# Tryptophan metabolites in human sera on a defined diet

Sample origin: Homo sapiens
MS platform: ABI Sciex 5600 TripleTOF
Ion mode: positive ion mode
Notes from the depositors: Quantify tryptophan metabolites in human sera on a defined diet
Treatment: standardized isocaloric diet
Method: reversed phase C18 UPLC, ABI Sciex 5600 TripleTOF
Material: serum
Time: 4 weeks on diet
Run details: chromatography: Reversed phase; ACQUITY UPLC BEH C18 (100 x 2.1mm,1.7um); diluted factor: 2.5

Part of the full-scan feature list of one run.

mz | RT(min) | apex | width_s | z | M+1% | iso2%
371.357 | 2.11 | 4.9e1 | 16 | - | - | -
69.038 | 2.11 | 4.8e1 | 51 | - | - | -
123.090 | 2.11 | 4.1e1 | 18 | - | - | -
94.073 | 2.15 | 3.0e2 | 16 | - | - | -
210.118 | 2.15 | 2.7e2 | 14 | - | - | -
180.121 | 2.15 | 2.4e2 | 16 | - | - | -
179.125 | 2.15 | 8.5e1 | 16 | - | - | -
110.970 | 2.15 | 7.3e1 | 18 | - | - | -
146.950 | 2.15 | 6.1e1 | 44 | - | - | -
156.084 | 2.15 | 6.1e1 | 16 | - | - | -
116.982 | 2.15 | 4.6e1 | 16 | - | - | -
61.043 | 2.19 | 4.3e2 | 30 | - | - | -
159.978 | 2.19 | 1.2e2 | 28 | - | - | -
127.063 | 2.19 | 1.1e2 | 14 | - | - | -
172.997 | 2.19 | 7.7e1 | 48 | - | - | -
111.972 | 2.19 | 6.6e1 | 21 | - | - | -
236.199 | 2.19 | 5.8e1 | 28 | - | - | -
117.066 | 2.19 | 4.3e1 | 16 | - | - | -
173.098 | 2.23 | 2.6e2 | 14 | - | - | -
100.941 | 2.23 | 5.5e1 | 11 | - | - | -
155.019 | 2.26 | 3.0e2 | 14 | - | - | -
234.045 | 2.26 | 2.8e2 | 9 | - | - | -
203.994 | 2.26 | 2.8e2 | 12 | - | - | -
190.013 | 2.26 | 1.4e2 | 14 | - | - | -
153.003 | 2.26 | 1.1e2 | 16 | - | - | -
206.047 | 2.26 | 1.0e2 | 23 | - | - | -
140.005 | 2.26 | 6.3e1 | 14 | - | - | -
258.149 | 2.30 | 5.7e2 | 11 | - | - | -
465.502 | 2.30 | 1.7e2 | 34 | - | - | -
115.097 | 2.30 | 1.3e2 | 28 | - | - | -
155.195 | 2.30 | 1.3e2 | 21 | - | - | -
225.987 | 2.30 | 1.1e2 | 21 | - | - | -
181.122 | 2.30 | 9.9e1 | 28 | - | - | -
204.026 | 2.30 | 9.8e1 | 18 | - | - | -
156.118 | 2.30 | 9.2e1 | 53 | - | - | -
204.057 | 2.30 | 9.1e1 | 11 | - | - | -
175.130 | 2.30 | 8.7e1 | 23 | - | - | -
128.045 | 2.30 | 8.1e1 | 21 | - | - | -
200.097 | 2.30 | 6.9e1 | 53 | - | - | -
211.166 | 2.30 | 5.5e1 | 18 | - | - | -
